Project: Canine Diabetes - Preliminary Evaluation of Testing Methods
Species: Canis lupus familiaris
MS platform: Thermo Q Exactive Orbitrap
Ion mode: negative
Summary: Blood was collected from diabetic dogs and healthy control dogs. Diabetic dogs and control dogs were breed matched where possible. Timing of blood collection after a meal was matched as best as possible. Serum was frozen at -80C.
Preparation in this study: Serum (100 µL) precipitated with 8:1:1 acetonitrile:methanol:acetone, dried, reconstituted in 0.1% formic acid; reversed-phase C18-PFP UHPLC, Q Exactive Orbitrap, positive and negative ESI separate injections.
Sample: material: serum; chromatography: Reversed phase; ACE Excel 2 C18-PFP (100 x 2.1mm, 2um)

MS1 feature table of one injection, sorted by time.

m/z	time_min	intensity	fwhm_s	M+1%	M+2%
296.0861	0.90	8.7e4	3	-	-
343.0879	0.91	4.7e5	2	13	-
152.0439	0.91	1.2e5	2	-	-
253.0928	0.91	3.5e5	3	-	-
220.0824	0.91	1.3e5	2	-	-
133.9916	0.91	1.0e5	4	-	-
297.0825	0.91	8.3e4	3	-	-
357.1035	0.91	1.8e5	2	-	-
290.0880	0.91	1.2e5	4	-	-
150.0241	0.91	9.8e4	3	-	-
149.0026	0.91	9.2e4	3	-	-
243.0275	0.92	2.4e5	2	-	-
141.0670	0.92	1.9e5	3	-	-
253.0570	0.92	9.5e4	3	-	-
160.9622	0.92	9.1e4	3	-	-
136.8629	0.92	8.7e4	4	-	-
278.0995	0.92	7.8e4	3	-	-
224.0804	0.92	7.5e4	3	-	-
246.0642	0.92	7.3e4	4	-	-
256.0916	0.92	7.3e4	3	-	-
277.0425	0.92	5.7e5	2	10	-
162.8391	0.92	5.2e5	2	-	-
112.0516	0.92	4.7e5	2	5	-
223.0238	0.92	4.3e5	2	6	38
148.0286	0.92	2.9e5	2	-	-
134.8654	0.92	2.0e5	4	-	-
164.8360	0.92	1.7e5	2	-	-
152.9785	0.92	1.3e5	3	-	-
145.0982	0.92	1.3e5	2	-	-
214.9806	0.92	8.7e4	3	-	-
156.0415	0.92	8.5e4	2	-	-
132.9951	0.92	8.0e4	3	-	-
283.0670	0.92	7.9e4	3	-	-
130.9985	0.92	1.6e5	3	-	-
380.0831	0.92	1.2e5	3	-	-
161.0091	0.92	1.1e5	6	-	-
170.9910	0.92	1.1e5	3	-	-
162.0408	0.92	8.4e4	3	-	-
138.0560	0.93	4.6e5	3	9	-
132.8679	0.93	2.3e5	3	-	-
291.1672	0.93	1.5e5	2	-	-
291.0577	0.93	9.7e4	1	-	-
264.1086	0.93	4.4e5	2	11	-
295.0304	0.93	1.5e5	2	-	-
277.0205	0.93	8.6e4	2	-	-
307.0891	0.93	7.8e4	1	-	-
126.0310	0.93	7.4e4	4	-	-
175.0247	0.94	1.7e5	3	-	-
343.1505	0.94	7.9e4	2	-	-
142.9986	0.94	3.6e5	2	7	-
263.0042	0.94	1.9e5	2	-	-
468.0309	0.94	8.6e4	3	-	-
357.1798	0.94	7.8e4	2	-	-
452.0663	0.94	7.4e4	3	-	-
173.0090	0.94	6.8e5	2	6	-
348.0593	0.94	2.1e5	3	7	-
362.0703	0.94	1.9e5	3	18	-
368.0833	0.94	1.4e5	3	10	-
237.0250	0.94	9.0e4	3	-	-
287.0019	0.94	8.8e4	2	-	-
258.0644	0.95	4.3e5	3	8	7
99.0085	0.95	4.0e5	3	-	-
501.1938	0.95	3.0e5	2	22	-
293.0510	0.95	2.5e5	2	12	-
247.0627	0.95	1.8e5	3	-	-
274.0907	0.95	1.5e5	3	-	-
305.0124	0.95	9.3e4	2	-	-
336.0611	0.95	7.6e4	3	-	-
311.0619	0.95	3.5e5	2	11	-
327.1229	0.95	9.3e4	2	-	-
417.1182	0.95	7.7e4	2	-	-
280.1399	0.95	2.6e5	2	14	-
88.9649	0.95	1.8e5	2	-	-
111.0087	0.95	1.7e5	3	-	-
219.0144	0.95	1.6e5	2	-	-
277.9951	0.95	9.7e4	3	-	-
231.0121	0.96	1.9e5	5	-	-
245.0414	0.96	9.3e4	2	-	-
334.1981	0.96	8.3e4	2	-	-
88.9006	0.96	7.8e4	2	-	-
194.0491	0.97	3.5e5	2	-	-
151.0070	0.97	1.9e5	3	-	-
125.0356	0.97	9.8e4	3	-	-
188.0018	0.97	7.5e4	2	-	-
307.0532	0.97	1.9e5	2	-	-
241.0805	0.97	1.8e5	2	-	-
155.8742	0.97	1.1e5	1	-	-
285.0704	0.97	9.4e4	2	-	-
100.9458	0.98	3.6e5	4	-	-
84.9903	0.98	1.5e5	20	-	-
253.0342	0.98	9.1e4	2	-	-
231.0516	0.98	7.7e4	2	-	-
102.0194	0.98	3.1e5	3	-	-
278.0627	0.98	1.3e5	3	-	-
188.0675	0.98	2.0e5	3	-	-
145.0618	0.98	1.4e5	3	-	-
88.8992	0.98	1.3e5	4	-	-
124.0074	0.99	2.9e5	2	-	-
99.0085	0.99	1.7e5	2	-	-
176.9935	0.99	1.5e5	5	-	-
